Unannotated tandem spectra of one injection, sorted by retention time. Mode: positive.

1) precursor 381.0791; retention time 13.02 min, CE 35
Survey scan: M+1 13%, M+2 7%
200.9952=97.07%
219.0319=100.00%

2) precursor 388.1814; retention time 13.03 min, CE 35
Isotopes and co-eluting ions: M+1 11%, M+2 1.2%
127.0076=37.67%
144.8852=18.43%
208.1148=26.56%
225.9870=21.95%
246.9448=3.47%
258.2333=5.83%
259.1228=15.44%
276.8954=3.70%
288.9900=33.25%
306.8397=9.92%
324.8312=100.00%
370.3748=4.99%

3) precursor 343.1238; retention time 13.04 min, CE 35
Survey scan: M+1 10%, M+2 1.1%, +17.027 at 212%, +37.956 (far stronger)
183.2014=36.43%
198.0391=20.28%
267.2983=24.84%
282.2038=36.40%
314.3803=61.23%
325.8247=100.00%
326.9380=20.31%

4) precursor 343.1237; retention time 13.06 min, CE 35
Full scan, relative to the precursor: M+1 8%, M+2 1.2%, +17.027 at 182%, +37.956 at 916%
289.9212=45.00%
314.4565=100.00%
325.2274=63.43%
325.8550=86.87%

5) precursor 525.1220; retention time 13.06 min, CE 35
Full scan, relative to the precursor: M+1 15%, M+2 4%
363.0801=100.00%

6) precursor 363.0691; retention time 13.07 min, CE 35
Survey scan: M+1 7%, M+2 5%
191.0617=24.54%
200.8557=100.00%
231.2588=22.91%
271.9984=16.75%
282.0623=67.53%
327.9694=13.62%
344.2192=24.49%
345.0766=18.32%

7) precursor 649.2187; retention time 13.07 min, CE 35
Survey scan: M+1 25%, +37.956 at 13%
271.9948=60.79%
369.0382=100.00%
529.4244=60.74%

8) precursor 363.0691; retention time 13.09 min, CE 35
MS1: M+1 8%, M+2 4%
201.0085=57.86%
281.2272=100.00%
282.0994=26.76%
295.3671=25.24%
345.1128=42.07%

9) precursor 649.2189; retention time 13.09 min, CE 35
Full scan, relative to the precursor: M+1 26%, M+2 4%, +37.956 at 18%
325.7778=100.00%

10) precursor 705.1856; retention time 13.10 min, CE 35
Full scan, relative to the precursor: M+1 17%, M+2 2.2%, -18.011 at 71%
363.1246=6.21%
381.1666=11.10%
525.1844=29.86%
543.1827=100.00%

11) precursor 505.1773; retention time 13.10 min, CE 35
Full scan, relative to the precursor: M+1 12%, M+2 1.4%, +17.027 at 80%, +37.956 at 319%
162.0734=92.42%
289.9625=100.00%
352.4248=92.47%
459.3223=92.33%

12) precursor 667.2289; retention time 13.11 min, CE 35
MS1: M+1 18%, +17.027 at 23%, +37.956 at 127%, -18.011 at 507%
217.0670=8.00%
271.1500=10.80%
288.9209=29.32%
323.9448=24.90%
325.0643=100.00%
326.1163=9.49%
402.8185=11.73%
485.5627=10.24%
486.8840=24.13%
487.8109=16.13%
562.2613=20.58%
647.1279=6.51%
649.4011=28.76%

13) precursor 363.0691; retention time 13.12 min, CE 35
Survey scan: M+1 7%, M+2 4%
201.0631=100.00%
233.9857=6.03%
272.1412=14.10%
282.2248=16.58%

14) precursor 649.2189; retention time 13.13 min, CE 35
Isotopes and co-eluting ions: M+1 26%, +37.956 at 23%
308.0672=100.00%
326.0665=83.01%
358.2747=66.46%
487.4900=74.56%

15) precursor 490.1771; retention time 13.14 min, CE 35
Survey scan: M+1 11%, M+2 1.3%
147.9953=100.00%
296.4966=6.65%

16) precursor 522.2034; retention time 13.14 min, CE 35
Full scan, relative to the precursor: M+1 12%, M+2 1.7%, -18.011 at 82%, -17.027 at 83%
268.2419=25.48%
283.2946=53.54%
325.0596=100.00%
343.1295=16.10%
505.0222=30.25%

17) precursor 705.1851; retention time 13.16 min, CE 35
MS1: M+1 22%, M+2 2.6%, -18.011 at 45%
363.2037=5.93%
381.1559=9.53%
525.1993=30.57%
543.2222=100.00%

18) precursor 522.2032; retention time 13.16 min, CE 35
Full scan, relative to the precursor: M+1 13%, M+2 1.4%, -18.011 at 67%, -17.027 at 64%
256.2472=32.90%
343.2133=49.61%
452.9711=100.00%
504.8784=58.01%

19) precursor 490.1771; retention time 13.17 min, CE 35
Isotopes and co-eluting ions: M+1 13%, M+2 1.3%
148.0203=100.00%
228.9085=9.42%
296.4777=12.77%
389.6434=13.68%
473.3111=9.40%

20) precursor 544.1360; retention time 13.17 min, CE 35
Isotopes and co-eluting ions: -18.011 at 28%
363.1122=25.29%
381.1383=100.00%
382.1805=11.81%

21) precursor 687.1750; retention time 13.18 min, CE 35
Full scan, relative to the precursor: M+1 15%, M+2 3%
363.1638=9.29%
525.2106=100.00%

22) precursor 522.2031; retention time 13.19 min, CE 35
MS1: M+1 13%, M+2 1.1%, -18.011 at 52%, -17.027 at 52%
253.0521=51.86%
270.3052=100.00%
296.2188=52.15%
325.2317=40.82%
486.2003=44.63%
486.8459=63.57%

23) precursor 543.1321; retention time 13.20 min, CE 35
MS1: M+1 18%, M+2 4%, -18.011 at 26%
363.0938=24.40%
381.1219=100.00%
382.2233=10.19%

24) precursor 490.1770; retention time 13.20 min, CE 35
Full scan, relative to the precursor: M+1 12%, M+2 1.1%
147.9653=100.00%
309.0985=38.67%
324.9701=30.93%
327.8896=36.01%
349.2925=41.14%
471.4787=22.99%
472.3221=39.31%

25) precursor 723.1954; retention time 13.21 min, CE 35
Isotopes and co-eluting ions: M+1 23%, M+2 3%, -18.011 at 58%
381.1932=66.16%
515.2372=100.00%
562.0607=86.43%

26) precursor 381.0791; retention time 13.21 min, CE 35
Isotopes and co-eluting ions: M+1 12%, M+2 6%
200.9992=50.93%
202.0088=46.44%
202.9715=100.00%
218.9780=35.03%
220.0530=68.99%
220.9848=89.94%
365.3377=4.10%

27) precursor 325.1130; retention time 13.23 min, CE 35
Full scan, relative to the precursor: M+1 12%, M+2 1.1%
126.9835=10.53%
144.9813=18.42%
162.9612=31.45%
247.1310=3.26%
253.1449=9.28%
258.9928=13.76%
268.1362=23.72%
269.2064=6.67%
271.0646=30.74%
288.8307=100.00%
307.0256=8.04%

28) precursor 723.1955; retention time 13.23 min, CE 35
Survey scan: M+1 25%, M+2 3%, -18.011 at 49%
531.9495=100.00%
561.2393=92.19%

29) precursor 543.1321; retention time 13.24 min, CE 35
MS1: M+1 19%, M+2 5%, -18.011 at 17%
363.0992=27.08%
381.1295=100.00%
382.2264=11.43%

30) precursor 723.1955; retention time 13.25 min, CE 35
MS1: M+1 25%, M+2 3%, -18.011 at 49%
513.8297=46.31%
561.3727=100.00%

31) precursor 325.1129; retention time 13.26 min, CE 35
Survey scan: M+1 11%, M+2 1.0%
126.9910=9.77%
144.9480=16.80%
162.8614=34.84%
216.8870=3.03%
222.8303=3.30%
247.0017=3.92%
253.0616=8.81%
258.9048=14.71%
268.1811=63.28%
269.2538=22.41%
270.9886=34.13%
288.2705=16.56%
288.9023=100.00%
307.0316=10.65%

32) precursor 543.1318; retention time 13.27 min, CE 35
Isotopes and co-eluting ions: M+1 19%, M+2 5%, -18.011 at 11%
363.1188=27.00%
381.0781=100.00%

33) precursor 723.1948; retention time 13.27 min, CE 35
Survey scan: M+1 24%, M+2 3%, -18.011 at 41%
219.0515=100.00%
396.9632=99.80%
561.2307=99.71%

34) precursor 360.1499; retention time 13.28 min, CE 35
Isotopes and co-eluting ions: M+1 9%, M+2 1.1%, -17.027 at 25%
198.1268=6.90%
288.8917=12.07%
306.8218=8.45%
324.2545=8.78%
324.9767=100.00%
341.7555=7.39%
342.9053=77.10%

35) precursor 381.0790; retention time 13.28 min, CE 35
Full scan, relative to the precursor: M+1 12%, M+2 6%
200.9456=97.31%
202.0815=24.18%
219.0228=100.00%
220.0121=22.75%

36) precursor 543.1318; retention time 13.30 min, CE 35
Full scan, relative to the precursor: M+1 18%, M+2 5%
363.1266=27.69%
381.0966=100.00%

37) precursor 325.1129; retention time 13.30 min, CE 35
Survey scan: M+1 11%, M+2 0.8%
126.9788=9.47%
144.9551=16.59%
162.9005=27.05%
212.0879=3.26%
247.0521=3.39%
253.0020=7.87%
258.0262=3.18%
258.9806=12.36%
268.1779=90.82%
269.2342=24.90%
270.9821=31.35%
288.8364=100.00%
306.9697=10.24%

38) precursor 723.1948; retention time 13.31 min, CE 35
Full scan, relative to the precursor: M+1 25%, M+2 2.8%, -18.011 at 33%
659.4100=100.00%

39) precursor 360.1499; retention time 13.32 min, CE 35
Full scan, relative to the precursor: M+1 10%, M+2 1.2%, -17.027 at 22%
126.9764=11.50%
168.8927=3.37%
190.0571=3.08%
198.0463=14.90%
244.2701=3.37%
289.0062=6.74%
300.2612=3.13%
310.1825=4.51%
324.3392=18.68%
324.9449=100.00%
342.7497=89.11%

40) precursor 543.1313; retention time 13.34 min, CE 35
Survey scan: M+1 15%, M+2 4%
363.0895=31.84%
381.1187=100.00%

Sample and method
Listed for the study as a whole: Petroselinum crispum, blank sample
Instrument: LTQ-FT (Thermo Fisher Scientific)
This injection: organism: Petroselinum crispum; tissue: shoot; treatment: cultivation shelf grown, 34S labeled; cultivar: Paramount
Data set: LC-MS analysis of parsley
